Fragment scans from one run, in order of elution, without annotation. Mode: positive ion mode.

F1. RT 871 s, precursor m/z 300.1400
data <- data.frame(mz = c(126.0230, 127.9474, 164.9774, 184.1635, 202.9681, 207.0770, 215.1414, 216.1580, 220.1240, 240.0462, 242.0725, 258.1740, 258.9360, 265.2254, 280.2514, 282.1691, 283.2637, 290.6898),
  intensity = c(74, 52, 73, 59, 149, 86, 78, 101, 176, 95, 183, 112, 103, 62, 64, 811, 1000, 197))

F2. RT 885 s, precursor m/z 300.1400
data <- data.frame(mz = c(95.9252, 98.0475, 109.1133, 168.1656, 175.9181, 200.0237, 214.7751, 223.1867, 236.2976, 238.7671, 240.1707, 242.1899, 254.3004, 265.0376, 282.1382, 283.2274, 284.9266),
  intensity = c(48, 68, 64, 77, 85, 52, 49, 131, 86, 80, 94, 46, 343, 97, 414, 1000, 73))

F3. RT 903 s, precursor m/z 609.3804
data <- data.frame(mz = c(323.2690, 363.2921, 419.2137, 472.9630, 475.1675, 496.3709, 524.0519, 549.3431, 550.4044, 551.2544, 553.1329, 563.5654, 565.1901, 574.3560, 590.7961, 591.4299, 592.3910, 600.7977),
  intensity = c(193, 148, 534, 134, 631, 113, 131, 375, 182, 170, 407, 129, 119, 121, 493, 1000, 262, 113))

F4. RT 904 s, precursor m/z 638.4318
data <- data.frame(mz = c(378.2653, 400.6642, 508.4071, 514.5598, 547.4312, 548.5430, 551.4204, 552.4067, 553.2382, 554.1516, 580.2794, 581.2351, 582.2384, 585.8568, 603.3965, 620.3571, 621.3589, 629.8994),
  intensity = c(60, 53, 105, 71, 122, 1000, 146, 53, 56, 51, 93, 115, 196, 68, 95, 139, 145, 205))

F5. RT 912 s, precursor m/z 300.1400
data <- data.frame(mz = c(86.0300, 127.1004, 136.0244, 142.9785, 168.0139, 174.0019, 181.0860, 200.1341, 204.1313, 211.1015, 215.1632, 239.9216, 241.1418, 242.1945, 253.0822, 277.2616, 282.1922, 283.1449),
  intensity = c(206, 60, 131, 54, 46, 60, 67, 131, 131, 46, 190, 93, 53, 182, 84, 64, 1000, 707))

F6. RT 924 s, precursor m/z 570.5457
data <- data.frame(mz = c(121.0989, 123.0581, 135.0839, 137.1633, 149.0874, 151.0866, 207.1980, 225.1831, 253.2050, 254.2583, 272.2923, 328.3105, 371.2703, 496.4434, 514.5153, 553.4781),
  intensity = c(48, 55, 117, 56, 71, 43, 42, 445, 40, 269, 1000, 148, 80, 131, 45, 173))

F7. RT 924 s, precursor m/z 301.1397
data <- data.frame(mz = c(158.0143, 159.1280, 170.9394, 187.1461, 203.1386, 213.1601, 227.0432, 240.1779, 241.0811, 245.2677, 265.1922, 282.6941, 283.9049),
  intensity = c(53, 41, 89, 119, 91, 45, 157, 1000, 96, 41, 119, 57, 99))

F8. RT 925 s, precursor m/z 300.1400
data <- data.frame(mz = c(123.1100, 134.9904, 149.0299, 168.0083, 176.0526, 198.0406, 211.8240, 222.2499, 223.0953, 235.9186, 238.2991, 240.0627, 257.1403, 265.0855, 272.2819, 282.2262, 283.2025, 284.9493),
  intensity = c(79, 85, 93, 120, 185, 273, 363, 307, 85, 134, 98, 122, 138, 82, 195, 380, 1000, 65))

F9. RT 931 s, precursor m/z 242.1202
data <- data.frame(mz = c(109.1150, 128.1375, 137.0085, 143.1331, 155.0242, 168.0902, 173.1871, 182.1011, 183.1617, 184.1868, 195.0722, 197.0194, 200.0919, 200.9935, 206.2357, 214.9656, 224.0361, 225.2207),
  intensity = c(83, 68, 118, 140, 87, 86, 75, 581, 186, 120, 70, 155, 329, 73, 70, 79, 1000, 501))

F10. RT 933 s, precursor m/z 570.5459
data <- data.frame(mz = c(121.0851, 123.0688, 134.9943, 136.9882, 148.9394, 152.9559, 207.1152, 225.0828, 254.2025, 271.3349, 272.2177, 328.2928, 496.4246, 514.3319, 553.4026),
  intensity = c(48, 56, 100, 45, 60, 42, 40, 446, 225, 59, 1000, 174, 123, 62, 71))

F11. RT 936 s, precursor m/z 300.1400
data <- data.frame(mz = c(116.9452, 126.0519, 127.0021, 130.9893, 166.0313, 194.0242, 200.0284, 215.0605, 223.0843, 227.1678, 240.2846, 244.0474, 254.1924, 264.1410, 266.1668, 275.1625, 282.1013, 283.1924),
  intensity = c(62, 58, 333, 127, 76, 118, 89, 50, 94, 61, 124, 175, 115, 122, 82, 79, 749, 1000))

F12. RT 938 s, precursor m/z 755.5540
data <- data.frame(mz = c(184.0731, 185.0768, 570.5468),
  intensity = c(1000, 132, 366))

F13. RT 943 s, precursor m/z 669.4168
data <- data.frame(mz = c(357.1988, 501.3352, 555.2711, 567.2617, 569.4402, 577.7004, 584.4876, 607.3469, 611.3550, 613.2846, 616.3818, 633.5847, 634.3812, 651.4806, 652.6778, 659.8913, 660.7334, 661.5211),
  intensity = c(85, 89, 170, 83, 108, 87, 91, 159, 1000, 107, 109, 122, 92, 212, 107, 149, 123, 128))

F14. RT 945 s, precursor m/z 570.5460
data <- data.frame(mz = c(121.0762, 123.0393, 135.0345, 149.0388, 163.1388, 225.0927, 254.3133, 272.2335, 328.2475, 458.0952, 496.4171, 513.1334, 514.1766, 553.3342),
  intensity = c(47, 56, 74, 57, 43, 446, 241, 1000, 132, 70, 94, 82, 601, 56))

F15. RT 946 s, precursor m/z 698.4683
data <- data.frame(mz = c(555.3964, 611.3354, 638.5099, 639.4659, 640.2930, 642.3558, 679.6636, 680.5735, 681.5215, 698.4580),
  intensity = c(49, 1000, 148, 85, 44, 65, 81, 196, 213, 237))

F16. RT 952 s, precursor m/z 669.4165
data <- data.frame(mz = c(127.9137, 132.0481, 146.8984, 271.8159, 348.7586, 499.2355, 534.1027, 564.9525, 566.2703, 578.6322),
  intensity = c(440, 469, 380, 404, 417, 1000, 479, 504, 400, 478))

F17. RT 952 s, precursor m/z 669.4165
data <- data.frame(mz = c(250.9702, 254.2375, 283.1467, 309.2198, 433.5268, 479.2783, 523.6467, 539.2646, 551.3886, 553.2237, 609.2382, 611.4060, 623.3409, 624.5867, 637.3138, 651.4125, 652.3910, 660.3810),
  intensity = c(109, 115, 161, 123, 121, 109, 102, 240, 105, 101, 175, 605, 147, 344, 269, 1000, 425, 214))

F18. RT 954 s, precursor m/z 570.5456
data <- data.frame(mz = c(121.0010, 123.0380, 135.0127, 137.0937, 149.0281, 151.1409, 207.2552, 225.1620, 254.2663, 271.2995, 272.2625, 328.3116, 496.4600),
  intensity = c(42, 50, 89, 43, 53, 47, 49, 424, 197, 58, 1000, 176, 136))

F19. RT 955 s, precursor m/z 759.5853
data <- data.frame(mz = c(184.1389, 281.1790, 282.2242, 429.1674, 430.0073, 503.2501, 504.2048, 570.7150, 574.5482, 618.8656, 697.5723, 699.5452, 700.4827, 701.5066, 741.5653, 742.6790, 744.5846, 750.0816),
  intensity = c(438, 243, 196, 296, 316, 257, 311, 243, 342, 211, 524, 478, 648, 988, 1000, 450, 286, 215))

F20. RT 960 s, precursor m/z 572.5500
data <- data.frame(mz = c(120.9317, 123.0612, 134.9742, 136.0112, 136.9936, 225.0558, 226.1179, 227.1303, 254.1986, 255.1886, 272.2287, 273.2086, 274.1989, 328.2743, 329.3323, 497.4387, 498.4024, 515.4332),
  intensity = c(63, 75, 134, 82, 82, 476, 425, 58, 219, 204, 1000, 976, 143, 120, 193, 246, 61, 83))

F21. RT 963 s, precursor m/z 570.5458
data <- data.frame(mz = c(121.1122, 123.0570, 135.0968, 137.0608, 149.0567, 151.1169, 225.1781, 272.3166, 328.3463, 496.4826),
  intensity = c(54, 65, 90, 49, 48, 42, 447, 1000, 137, 102))

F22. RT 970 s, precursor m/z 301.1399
data <- data.frame(mz = c(159.1936, 196.9496, 240.2968, 245.1087, 255.2528, 283.1482),
  intensity = c(42, 42, 1000, 97, 59, 126))

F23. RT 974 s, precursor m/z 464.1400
data <- data.frame(mz = c(123.0728, 138.8936, 149.0447, 150.0431, 151.0403, 157.2015, 178.0815, 178.0874, 227.0412, 282.2214, 294.0606, 315.1243, 341.0195, 342.0182, 343.0151, 359.0266, 361.0263, 431.0878),
  intensity = c(49, 54, 232, 62, 74, 57, 50, 49, 76, 63, 70, 48, 137, 110, 1000, 123, 601, 284))

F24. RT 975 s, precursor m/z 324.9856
data <- data.frame(mz = c(96.9855, 121.0053, 123.0348, 137.1292, 163.1764, 181.1800, 219.1851, 223.1870, 237.0052, 251.0385, 265.0925, 266.2807, 267.2307, 279.1962, 283.3108, 289.2227, 306.2868, 307.2712),
  intensity = c(77, 89, 247, 72, 86, 75, 87, 94, 109, 88, 126, 93, 135, 157, 143, 221, 113, 1000))

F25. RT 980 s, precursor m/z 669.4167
data <- data.frame(mz = c(267.2802, 381.1819, 402.1776, 447.2775, 544.3932, 545.5356, 611.2811, 634.3225, 651.4557, 652.5659),
  intensity = c(46, 82, 94, 131, 107, 55, 1000, 51, 202, 64))

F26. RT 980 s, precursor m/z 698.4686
data <- data.frame(mz = c(103.0392, 166.9318, 225.8543, 298.7872, 311.1854, 351.2945, 371.1732, 387.0921, 499.2392, 514.4627, 515.4631, 555.3038, 596.7938, 611.3626, 639.4492, 642.5444),
  intensity = c(53, 59, 63, 68, 61, 61, 63, 60, 1000, 176, 186, 839, 70, 225, 103, 55))

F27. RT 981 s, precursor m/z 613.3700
data <- data.frame(mz = c(444.1797, 445.1841, 499.2388, 500.2434, 501.2460, 556.3052, 557.3091),
  intensity = c(70, 95, 64, 469, 1000, 66, 294))

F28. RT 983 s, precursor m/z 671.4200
data <- data.frame(mz = c(181.2157, 309.3111, 311.1701, 321.3024, 350.8033, 409.1792, 419.1956, 475.3463, 546.5331, 547.5834, 595.4091, 611.3844, 612.3616, 613.4081, 615.3624, 652.6726, 653.4667, 654.6492),
  intensity = c(62, 84, 60, 46, 60, 46, 47, 49, 70, 46, 58, 102, 1000, 359, 92, 74, 271, 62))

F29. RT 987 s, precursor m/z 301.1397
data <- data.frame(mz = c(240.2162, 240.9760, 255.2388, 283.2184, 301.1369),
  intensity = c(995, 85, 71, 111, 1000))

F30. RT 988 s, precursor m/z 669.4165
data <- data.frame(mz = c(380.8969, 407.1185, 465.2975, 481.0736, 490.4387, 523.2982, 532.9898, 534.6490, 555.3038, 575.4027, 590.6206, 611.3700, 652.2433, 655.0284),
  intensity = c(95, 58, 44, 65, 48, 54, 83, 78, 44, 89, 115, 1000, 79, 42))

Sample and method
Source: Homo sapiens
Instrument: LTQ Velos ETD
Method: LC-MS/MS lipidomics, positive mode
Clinical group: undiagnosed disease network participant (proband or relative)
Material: blood plasma
Title: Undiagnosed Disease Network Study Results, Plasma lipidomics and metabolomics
